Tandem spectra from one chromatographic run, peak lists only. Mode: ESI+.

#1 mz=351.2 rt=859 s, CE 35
[184.2, 23]
[185.1, 74]
[186.2, 100]
[187.2, 36]
[311.2, 3]
[329.0, 4]
[330.1, 1]
[335.1, 1]

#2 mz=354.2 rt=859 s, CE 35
[185.1, 13]
[186.2, 100]
[187.2, 51]
[308.2, 2]
[312.4, 1]
[330.1, 2]
[336.2, 1]

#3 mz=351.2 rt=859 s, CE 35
[182.3, 5]
[183.2, 48]
[184.2, 100]
[185.1, 87]
[186.1, 28]
[187.3, 3]
[333.4, 5]

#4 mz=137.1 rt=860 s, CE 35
[81.0, 3]
[90.1, 100]
[91.1, 7]
[95.1, 4]
[109.1, 2]
[116.2, 1]
[118.9, 4]
[120.0, 5]
[125.2, 1]

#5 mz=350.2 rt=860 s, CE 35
[181.1, 4]
[182.1, 61]
[183.1, 99]
[184.1, 100]
[185.1, 53]
[186.1, 13]
[187.2, 1]
[288.2, 1]
[304.0, 1]
[305.1, 3]
[307.0, 1]
[309.2, 1]
[315.2, 1]
[318.9, 1]
[331.5, 3]
[332.2, 8]
[333.1, 3]
[340.9, 2]

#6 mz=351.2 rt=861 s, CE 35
[184.1, 20]
[185.1, 74]
[186.1, 100]
[187.2, 32]
[307.2, 1]
[308.3, 2]
[310.8, 1]
[311.4, 4]
[312.3, 1]
[317.0, 1]
[329.1, 7]
[330.1, 2]
[334.2, 2]
[335.1, 3]
[336.1, 3]

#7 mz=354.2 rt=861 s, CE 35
[185.2, 4]
[186.2, 100]
[187.2, 54]
[308.2, 3]
[309.3, 2]
[312.3, 2]
[313.4, 1]
[330.1, 4]
[331.1, 1]
[336.1, 4]
[337.1, 2]

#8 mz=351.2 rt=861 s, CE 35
[182.3, 3]
[183.1, 47]
[184.2, 100]
[185.1, 89]
[186.1, 27]
[187.2, 3]
[283.3, 2]
[289.1, 1]
[305.1, 2]
[306.2, 1]
[307.3, 1]
[315.6, 2]
[316.3, 2]
[319.1, 1]
[332.5, 2]
[333.2, 9]
[334.1, 3]
[341.8, 2]
[342.7, 2]

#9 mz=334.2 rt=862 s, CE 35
[103.0, 6]
[121.0, 100]
[122.1, 4]
[166.1, 2]
[169.2, 2]
[215.2, 2]
[244.1, 2]
[249.4, 2]
[266.1, 2]
[271.1, 5]
[272.2, 5]
[273.1, 2]
[274.1, 3]
[275.2, 2]
[278.4, 2]
[288.2, 4]
[289.1, 13]
[290.3, 8]
[292.9, 2]
[298.3, 2]
[306.4, 2]
[311.1, 2]
[314.3, 3]
[316.2, 20]
[317.2, 9]
[319.0, 2]
[324.7, 5]
[325.7, 4]

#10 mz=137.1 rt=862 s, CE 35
[81.1, 3]
[90.0, 100]
[91.1, 7]
[95.1, 4]
[109.1, 2]
[116.2, 1]
[118.9, 4]
[120.1, 5]

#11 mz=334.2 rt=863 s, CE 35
[103.1, 8]
[121.0, 100]
[122.1, 8]
[222.3, 2]
[227.3, 2]
[236.1, 2]
[270.9, 9]
[272.1, 3]
[273.2, 3]
[277.2, 3]
[287.0, 6]
[288.2, 13]
[289.2, 11]
[290.2, 5]
[291.3, 2]
[292.4, 2]
[293.1, 3]
[297.0, 3]
[299.1, 2]
[306.5, 2]
[310.2, 2]
[313.2, 3]
[314.2, 3]
[315.2, 15]
[316.1, 11]
[317.2, 9]
[318.2, 3]
[324.1, 3]

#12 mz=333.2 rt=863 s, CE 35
[103.0, 6]
[120.1, 3]
[121.1, 100]
[122.1, 3]
[165.2, 2]
[199.2, 3]
[210.3, 1]
[227.3, 2]
[269.1, 2]
[271.3, 4]
[272.8, 2]
[275.3, 2]
[286.6, 2]
[287.3, 5]
[288.1, 8]
[289.2, 6]
[290.2, 2]
[291.3, 1]
[297.3, 2]
[301.5, 2]
[303.6, 2]
[304.4, 2]
[314.4, 2]
[315.2, 17]
[316.3, 4]
[323.8, 5]
[324.4, 2]
[333.1, 2]

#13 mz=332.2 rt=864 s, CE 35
[103.1, 9]
[121.1, 100]
[122.0, 3]
[146.2, 3]
[164.2, 4]
[165.3, 3]
[198.3, 8]
[199.3, 3]
[255.2, 3]
[269.2, 7]
[270.6, 4]
[285.0, 3]
[286.3, 11]
[287.2, 9]
[288.2, 11]
[290.2, 4]
[296.3, 4]
[302.4, 4]
[303.3, 4]
[304.1, 4]
[308.7, 3]
[309.8, 3]
[313.5, 5]
[314.2, 24]
[315.2, 9]
[316.3, 4]
[322.7, 3]
[323.5, 13]

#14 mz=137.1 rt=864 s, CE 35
[81.0, 4]
[90.0, 100]
[91.0, 7]
[95.1, 5]
[109.1, 2]
[116.3, 1]
[119.0, 5]
[120.0, 5]

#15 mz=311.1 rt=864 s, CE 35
[125.0, 6]
[126.1, 8]
[127.1, 4]
[143.0, 79]
[144.1, 100]
[145.0, 22]
[151.1, 4]
[152.1, 3]
[169.1, 11]
[170.1, 8]
[187.1, 5]
[188.1, 4]
[190.1, 4]
[191.2, 4]
[213.2, 5]
[257.2, 42]
[265.0, 35]
[266.1, 6]
[269.9, 3]
[275.2, 11]
[279.3, 3]
[282.4, 3]
[283.0, 8]
[288.2, 3]
[292.4, 5]
[293.2, 64]
[294.2, 9]
[301.9, 6]

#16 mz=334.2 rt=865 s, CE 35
[103.0, 8]
[121.0, 100]
[122.1, 7]
[165.1, 5]
[210.3, 2]
[213.8, 2]
[263.3, 2]
[270.3, 2]
[271.1, 3]
[272.2, 4]
[273.3, 2]
[283.5, 2]
[287.1, 5]
[288.2, 8]
[289.1, 9]
[290.2, 6]
[292.3, 2]
[293.3, 2]
[294.4, 2]
[297.2, 2]
[298.1, 2]
[299.6, 2]
[312.0, 2]
[314.4, 4]
[315.2, 13]
[316.1, 10]
[317.2, 13]
[332.4, 2]

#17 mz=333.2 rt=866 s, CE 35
[103.0, 8]
[121.0, 100]
[122.1, 2]
[147.3, 1]
[165.1, 2]
[199.3, 3]
[213.2, 2]
[249.3, 1]
[269.4, 2]
[270.1, 2]
[271.3, 2]
[272.3, 2]
[283.3, 1]
[286.9, 7]
[287.9, 9]
[289.4, 5]
[297.2, 3]
[301.0, 2]
[302.4, 2]
[303.6, 2]
[304.4, 2]
[305.3, 2]
[309.6, 1]
[310.7, 2]
[314.3, 5]
[315.2, 16]
[316.3, 5]
[323.9, 6]

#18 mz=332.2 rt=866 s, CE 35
[103.1, 9]
[121.1, 100]
[146.1, 3]
[147.0, 3]
[164.1, 5]
[165.2, 4]
[198.2, 4]
[199.2, 3]
[224.3, 4]
[226.2, 3]
[231.2, 3]
[268.3, 4]
[269.2, 8]
[271.2, 4]
[272.3, 3]
[275.4, 3]
[276.3, 3]
[286.2, 12]
[287.1, 10]
[288.2, 12]
[289.3, 3]
[296.3, 5]
[302.5, 4]
[304.3, 5]
[314.1, 35]
[315.2, 9]
[317.1, 3]
[323.0, 13]

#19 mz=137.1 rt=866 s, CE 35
[81.1, 3]
[90.0, 100]
[91.0, 7]
[95.1, 5]
[109.1, 2]
[116.3, 1]
[119.0, 4]
[120.1, 5]
[125.2, 1]

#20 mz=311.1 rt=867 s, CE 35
[99.2, 6]
[125.0, 9]
[126.1, 12]
[127.2, 7]
[143.1, 74]
[144.1, 100]
[145.1, 38]
[151.2, 4]
[169.1, 9]
[170.2, 16]
[171.2, 3]
[187.0, 6]
[188.1, 7]
[191.3, 5]
[213.2, 12]
[214.3, 5]
[249.4, 3]
[257.1, 49]
[265.2, 33]
[266.3, 5]
[269.3, 4]
[275.2, 13]
[281.3, 4]
[282.4, 8]
[283.1, 8]
[293.2, 90]
[294.2, 10]
[302.0, 10]

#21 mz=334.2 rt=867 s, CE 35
[103.1, 7]
[121.1, 100]
[122.0, 5]
[147.0, 4]
[165.1, 5]
[199.2, 3]
[210.2, 3]
[229.2, 2]
[271.0, 4]
[272.0, 2]
[272.9, 5]
[287.0, 9]
[288.2, 15]
[289.2, 13]
[290.2, 7]
[292.3, 2]
[293.1, 3]
[297.3, 4]
[298.1, 4]
[299.3, 3]
[305.2, 4]
[309.4, 3]
[315.0, 21]
[316.1, 24]
[317.3, 8]
[324.0, 6]
[326.0, 4]
[332.2, 3]

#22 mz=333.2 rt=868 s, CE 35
[103.2, 7]
[109.1, 2]
[121.0, 100]
[122.1, 4]
[147.3, 2]
[165.2, 7]
[199.1, 5]
[210.0, 4]
[213.4, 2]
[271.2, 2]
[275.1, 4]
[279.4, 2]
[283.5, 3]
[286.7, 6]
[287.5, 10]
[288.5, 12]
[289.2, 5]
[290.0, 2]
[291.1, 2]
[297.0, 8]
[303.0, 3]
[305.2, 3]
[306.2, 2]
[313.2, 2]
[315.2, 39]
[316.3, 10]
[324.0, 8]
[324.9, 3]

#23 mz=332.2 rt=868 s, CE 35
[103.1, 5]
[121.1, 100]
[146.0, 8]
[164.1, 10]
[165.2, 7]
[198.1, 7]
[199.1, 9]
[206.3, 5]
[209.2, 7]
[210.1, 5]
[248.1, 7]
[269.2, 16]
[271.4, 5]
[286.0, 22]
[287.1, 35]
[288.2, 10]
[296.4, 7]
[297.4, 10]
[301.2, 6]
[303.4, 9]
[304.2, 6]
[313.5, 8]
[314.2, 59]
[315.3, 7]
[317.3, 5]
[320.4, 5]
[322.9, 23]
[323.7, 7]

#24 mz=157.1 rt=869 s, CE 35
[95.0, 5]
[97.1, 1]
[98.0, 1]
[99.1, 1]
[111.0, 4]
[112.1, 1]
[113.0, 10]
[114.0, 3]
[115.1, 3]
[116.0, 3]
[121.1, 1]
[126.2, 1]
[127.2, 1]
[128.2, 2]
[129.1, 4]
[133.2, 2]
[135.4, 2]
[136.2, 3]
[139.1, 26]
[140.0, 100]
[144.4, 1]
[145.2, 5]
[147.4, 1]
[148.2, 1]
[157.1, 1]

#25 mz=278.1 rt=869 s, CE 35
[121.2, 4]
[145.1, 4]
[157.1, 100]
[158.1, 83]
[201.2, 14]
[219.1, 6]
[220.2, 10]
[222.2, 10]
[231.3, 6]
[232.2, 12]
[233.3, 14]
[234.1, 5]
[235.3, 9]
[236.3, 20]
[237.1, 34]
[242.2, 11]
[248.2, 6]
[249.3, 13]
[250.2, 9]
[255.0, 15]
[260.0, 62]
[261.0, 18]
[263.0, 30]
[264.4, 5]
[267.1, 4]
[268.8, 8]
[269.6, 5]
[278.2, 19]

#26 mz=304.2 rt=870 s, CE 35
[121.2, 50]
[168.1, 13]
[169.2, 17]
[170.1, 16]
[241.1, 12]
[242.4, 10]
[245.2, 11]
[257.3, 50]
[258.1, 100]
[259.1, 91]
[260.2, 12]
[261.4, 18]
[262.2, 16]
[263.0, 20]
[264.0, 11]
[273.5, 10]
[274.4, 13]
[275.6, 13]
[276.9, 12]
[282.7, 17]
[283.3, 18]
[285.2, 42]
[286.1, 56]
[287.1, 88]
[288.1, 20]
[294.5, 21]
[295.5, 22]
[302.3, 12]

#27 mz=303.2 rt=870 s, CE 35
[91.1, 10]
[121.0, 13]
[135.1, 11]
[168.1, 7]
[179.1, 6]
[182.2, 10]
[203.1, 6]
[241.2, 6]
[242.1, 6]
[247.2, 6]
[256.3, 13]
[257.3, 51]
[258.0, 96]
[259.2, 9]
[261.7, 20]
[267.2, 7]
[274.3, 16]
[275.3, 11]
[279.5, 9]
[280.3, 10]
[282.9, 25]
[285.2, 100]
[286.2, 36]
[287.2, 9]
[288.4, 7]
[289.2, 10]
[294.1, 29]
[294.8, 9]

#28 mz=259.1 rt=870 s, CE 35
[91.0, 56]
[103.2, 11]
[122.0, 12]
[123.2, 10]
[130.2, 8]
[147.1, 12]
[156.0, 8]
[157.0, 8]
[158.0, 8]
[186.6, 7]
[196.3, 8]
[205.1, 7]
[213.1, 25]
[214.1, 65]
[215.3, 12]
[217.1, 20]
[218.0, 37]
[227.0, 8]
[228.4, 16]
[230.2, 12]
[231.1, 27]
[239.8, 9]
[241.1, 100]
[242.2, 37]
[244.2, 8]
[245.2, 16]
[250.1, 17]
[259.0, 17]

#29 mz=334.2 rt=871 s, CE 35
[121.1, 66]
[168.1, 5]
[210.1, 6]
[245.2, 5]
[248.2, 5]
[258.1, 8]
[271.1, 16]
[272.2, 11]
[278.3, 8]
[287.3, 8]
[288.1, 11]
[289.2, 40]
[290.1, 8]
[298.2, 13]
[299.2, 13]
[303.5, 5]
[304.3, 10]
[305.4, 8]
[306.1, 9]
[311.0, 9]
[314.4, 6]
[316.1, 100]
[317.0, 29]
[318.1, 6]
[319.3, 7]
[324.8, 19]
[325.8, 17]
[334.2, 7]

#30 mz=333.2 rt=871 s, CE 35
[103.0, 5]
[121.1, 45]
[165.0, 8]
[166.1, 6]
[197.2, 6]
[199.2, 11]
[210.2, 17]
[236.2, 7]
[248.1, 10]
[252.4, 6]
[265.6, 6]
[269.5, 6]
[270.6, 7]
[273.2, 8]
[283.4, 8]
[287.1, 37]
[288.1, 40]
[289.2, 16]
[292.2, 8]
[297.1, 26]
[298.2, 11]
[301.2, 10]
[305.2, 11]
[310.0, 8]
[315.1, 100]
[316.2, 21]
[323.7, 15]
[324.5, 17]

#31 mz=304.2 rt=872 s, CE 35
[91.0, 11]
[121.1, 15]
[135.1, 8]
[182.0, 10]
[241.3, 12]
[242.5, 10]
[256.2, 9]
[257.4, 49]
[258.1, 85]
[259.0, 100]
[260.1, 11]
[261.2, 15]
[262.2, 11]
[263.2, 18]
[271.0, 9]
[274.6, 12]
[277.1, 9]
[280.5, 9]
[283.2, 20]
[285.2, 41]
[286.1, 68]
[287.2, 71]
[288.2, 24]
[294.0, 33]
[294.9, 13]
[295.9, 20]
[302.3, 13]
[304.3, 16]

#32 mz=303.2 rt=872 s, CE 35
[90.9, 9]
[135.1, 10]
[179.2, 7]
[182.2, 10]
[229.1, 6]
[231.0, 8]
[240.4, 9]
[241.3, 10]
[247.3, 6]
[256.2, 11]
[257.3, 52]
[258.1, 100]
[259.2, 13]
[260.2, 12]
[261.1, 8]
[262.2, 7]
[267.3, 15]
[273.3, 12]
[275.1, 13]
[280.4, 18]
[283.1, 26]
[285.1, 77]
[286.1, 31]
[287.1, 12]
[288.3, 14]
[289.4, 7]
[293.7, 38]
[294.6, 14]

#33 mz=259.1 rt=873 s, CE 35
[91.0, 59]
[103.1, 6]
[122.1, 11]
[123.0, 14]
[129.0, 12]
[130.1, 11]
[142.2, 7]
[147.0, 18]
[169.0, 6]
[187.0, 7]
[197.2, 7]
[199.2, 8]
[213.1, 18]
[214.1, 38]
[215.3, 10]
[216.2, 6]
[217.1, 11]
[218.1, 31]
[223.0, 7]
[227.2, 7]
[228.2, 10]
[231.0, 23]
[235.9, 10]
[241.1, 100]
[242.1, 28]
[244.2, 7]
[245.3, 12]
[249.8, 10]

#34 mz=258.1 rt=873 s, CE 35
[91.0, 26]
[122.0, 100]
[154.2, 6]
[156.1, 8]
[187.2, 6]
[196.2, 5]
[198.3, 6]
[202.6, 5]
[212.2, 9]
[213.1, 14]
[214.1, 12]
[216.3, 7]
[217.1, 24]
[222.0, 9]
[227.2, 12]
[229.0, 14]
[230.1, 8]
[234.8, 13]
[235.7, 6]
[239.5, 8]
[240.2, 89]
[241.1, 22]
[242.1, 6]
[243.4, 23]
[244.4, 7]
[248.6, 5]
[249.6, 8]
[258.1, 16]

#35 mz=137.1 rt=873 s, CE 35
[81.0, 3]
[90.0, 100]
[91.1, 7]
[95.0, 5]
[109.1, 2]
[118.9, 3]
[120.0, 5]
[125.2, 1]

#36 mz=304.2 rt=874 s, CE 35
[113.0, 15]
[121.1, 14]
[182.2, 14]
[241.0, 21]
[242.3, 16]
[243.3, 14]
[257.2, 49]
[258.1, 98]
[259.1, 100]
[260.3, 17]
[261.2, 17]
[262.2, 27]
[263.0, 33]
[272.1, 16]
[273.1, 14]
[274.2, 14]
[275.2, 23]
[280.7, 13]
[283.1, 33]
[284.2, 13]
[285.3, 78]
[286.2, 79]
[287.1, 99]
[288.2, 30]
[293.8, 22]
[294.9, 37]
[296.5, 18]
[302.4, 18]

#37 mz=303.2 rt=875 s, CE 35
[175.3, 11]
[177.2, 10]
[179.3, 9]
[182.3, 10]
[219.5, 18]
[240.1, 11]
[241.1, 12]
[243.3, 14]
[245.1, 8]
[257.1, 71]
[258.0, 76]
[259.2, 9]
[261.4, 16]
[262.1, 20]
[267.3, 9]
[268.5, 12]
[271.0, 19]
[274.2, 18]
[275.3, 14]
[280.5, 9]
[283.3, 16]
[285.3, 100]
[286.3, 26]
[287.3, 9]
[288.1, 11]
[289.3, 25]
[294.0, 65]
[294.9, 17]

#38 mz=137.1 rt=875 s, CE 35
[81.0, 3]
[90.0, 100]
[91.1, 8]
[95.0, 4]
[109.1, 2]
[116.3, 1]
[119.0, 5]
[120.1, 5]

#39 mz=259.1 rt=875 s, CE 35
[91.0, 20]
[122.1, 5]
[123.1, 5]
[129.0, 6]
[130.1, 6]
[147.0, 13]
[175.3, 5]
[185.3, 7]
[187.1, 9]
[197.4, 6]
[211.2, 6]
[212.2, 9]
[213.2, 17]
[214.0, 13]
[215.2, 10]
[217.2, 14]
[218.1, 19]
[223.1, 6]
[227.2, 6]
[231.2, 21]
[235.9, 6]
[241.1, 100]
[242.1, 23]
[244.3, 9]
[245.3, 13]
[249.8, 17]
[250.6, 7]
[259.1, 10]

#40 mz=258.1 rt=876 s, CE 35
[91.1, 13]
[122.0, 41]
[171.1, 6]
[174.2, 7]
[186.8, 6]
[196.2, 8]
[197.2, 8]
[198.2, 7]
[199.2, 6]
[211.2, 7]
[212.2, 15]
[213.3, 18]
[214.1, 13]
[216.1, 8]
[217.1, 33]
[222.2, 6]
[227.3, 7]
[228.3, 7]
[229.1, 9]
[230.2, 12]
[234.8, 25]
[240.1, 100]
[241.2, 37]
[242.4, 7]
[243.3, 9]
[244.1, 10]
[249.0, 19]
[258.0, 14]

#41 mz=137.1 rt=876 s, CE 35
[81.1, 5]
[89.0, 31]
[90.0, 100]
[91.0, 30]
[95.1, 5]
[108.1, 1]
[109.0, 3]
[110.1, 2]
[115.6, 2]
[116.8, 2]
[117.9, 3]
[119.1, 9]
[120.1, 6]
[124.7, 1]
[125.8, 2]
[126.6, 2]

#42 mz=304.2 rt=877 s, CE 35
[113.1, 12]
[208.3, 8]
[217.1, 9]
[219.2, 7]
[222.2, 18]
[226.4, 14]
[241.1, 16]
[244.3, 7]
[247.3, 12]
[258.3, 30]
[259.2, 51]
[260.2, 15]
[261.2, 13]
[262.4, 11]
[263.0, 23]
[268.1, 8]
[272.2, 11]
[274.3, 12]
[275.2, 9]
[275.9, 8]
[281.4, 11]
[286.1, 100]
[287.1, 37]
[288.3, 9]
[289.2, 24]
[293.0, 8]
[295.0, 53]
[304.2, 19]

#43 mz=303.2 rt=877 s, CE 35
[179.3, 11]
[200.1, 16]
[214.1, 17]
[229.2, 8]
[241.3, 21]
[243.3, 13]
[251.2, 9]
[252.0, 9]
[253.4, 8]
[257.0, 39]
[257.9, 58]
[259.1, 9]
[260.5, 10]
[262.1, 14]
[266.3, 8]
[271.9, 9]
[273.3, 10]
[274.3, 17]
[275.3, 11]
[279.7, 8]
[282.5, 8]
[283.3, 9]
[285.1, 100]
[286.2, 27]
[287.4, 18]
[288.3, 14]
[289.3, 10]
[294.1, 43]

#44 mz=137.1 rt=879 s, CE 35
[81.0, 5]
[89.0, 29]
[90.0, 100]
[91.1, 24]
[92.9, 1]
[95.0, 5]
[109.0, 2]
[110.1, 1]
[115.3, 1]
[116.2, 2]
[117.2, 2]
[118.1, 4]
[119.1, 5]
[120.0, 6]
[124.2, 1]
[125.2, 1]
[126.2, 2]

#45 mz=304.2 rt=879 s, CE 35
[113.0, 14]
[119.0, 13]
[213.4, 8]
[232.2, 12]
[234.3, 8]
[244.2, 9]
[246.3, 9]
[248.3, 8]
[257.1, 11]
[258.2, 24]
[259.2, 60]
[260.1, 11]
[262.4, 26]
[263.1, 18]
[267.1, 17]
[268.4, 10]
[273.6, 12]
[275.3, 22]
[281.0, 16]
[283.0, 10]
[284.0, 7]
[286.2, 100]
[287.1, 55]
[288.2, 9]
[289.3, 27]
[294.7, 28]
[295.3, 21]
[304.4, 14]

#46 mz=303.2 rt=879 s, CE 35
[119.0, 20]
[135.1, 17]
[179.2, 12]
[200.1, 21]
[214.2, 32]
[233.3, 10]
[243.2, 9]
[247.2, 13]
[251.5, 11]
[257.4, 60]
[258.2, 22]
[259.3, 13]
[260.1, 13]
[261.3, 19]
[262.2, 17]
[268.2, 9]
[273.1, 17]
[274.1, 13]
[275.2, 12]
[279.6, 11]
[283.2, 26]
[285.2, 100]
[286.2, 36]
[288.3, 27]
[289.2, 8]
[293.5, 10]
[294.3, 18]
[303.6, 10]

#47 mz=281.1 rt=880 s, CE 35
[147.0, 6]
[160.0, 6]
[191.2, 7]
[197.2, 6]
[207.2, 6]
[219.2, 9]
[223.2, 6]
[231.4, 9]
[233.4, 6]
[234.4, 6]
[235.3, 16]
[236.1, 20]
[237.2, 13]
[238.2, 12]
[239.3, 20]
[240.1, 10]
[245.1, 12]
[251.4, 9]
[252.2, 17]
[253.1, 12]
[258.2, 6]
[263.1, 100]
[264.2, 11]
[265.1, 11]
[266.2, 8]
[267.2, 11]
[271.6, 8]
[272.2, 7]

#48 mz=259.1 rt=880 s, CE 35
[91.0, 23]
[113.1, 6]
[125.2, 6]
[147.1, 16]
[154.1, 6]
[168.8, 6]
[172.9, 9]
[187.1, 9]
[188.3, 6]
[197.2, 6]
[198.3, 7]
[199.2, 7]
[202.8, 6]
[205.2, 6]
[212.5, 7]
[213.2, 17]
[214.1, 10]
[215.2, 13]
[217.2, 13]
[218.0, 30]
[223.1, 11]
[227.2, 8]
[231.1, 20]
[235.7, 14]
[241.1, 100]
[242.2, 31]
[245.2, 25]
[249.9, 9]

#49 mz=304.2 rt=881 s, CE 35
[101.0, 24]
[119.0, 100]
[135.2, 42]
[214.1, 15]
[241.2, 11]
[256.3, 11]
[257.3, 17]
[258.1, 41]
[259.1, 46]
[260.2, 14]
[261.3, 14]
[262.1, 19]
[262.9, 18]
[274.3, 14]
[275.1, 15]
[276.1, 12]
[281.3, 12]
[282.5, 17]
[283.4, 14]
[285.1, 84]
[286.1, 78]
[287.1, 74]
[288.3, 16]
[289.4, 12]
[294.0, 13]
[295.0, 11]
[302.4, 14]
[304.3, 15]

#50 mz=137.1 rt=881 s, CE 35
[81.0, 3]
[90.0, 100]
[91.1, 5]
[95.1, 5]
[109.1, 2]
[116.3, 2]
[119.0, 4]
[120.0, 6]

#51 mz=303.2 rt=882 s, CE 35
[119.0, 40]
[135.0, 34]
[185.1, 9]
[199.3, 6]
[200.2, 12]
[201.2, 8]
[203.2, 6]
[214.1, 26]
[215.2, 5]
[227.0, 9]
[243.0, 9]
[251.4, 6]
[256.2, 7]
[257.2, 35]
[258.0, 29]
[261.4, 9]
[262.1, 8]
[266.6, 8]
[271.8, 10]
[275.2, 11]
[282.7, 6]
[283.3, 22]
[285.2, 100]
[286.1, 27]
[286.8, 9]
[288.0, 9]
[293.9, 22]
[295.0, 15]

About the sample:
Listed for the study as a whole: Medicago truncatula, blank sample
MS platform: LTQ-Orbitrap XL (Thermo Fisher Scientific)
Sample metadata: treatment: 13C-labeled; tissue: shoot; organism: Medicago truncatula; cultivar: Jemalong A17
Title: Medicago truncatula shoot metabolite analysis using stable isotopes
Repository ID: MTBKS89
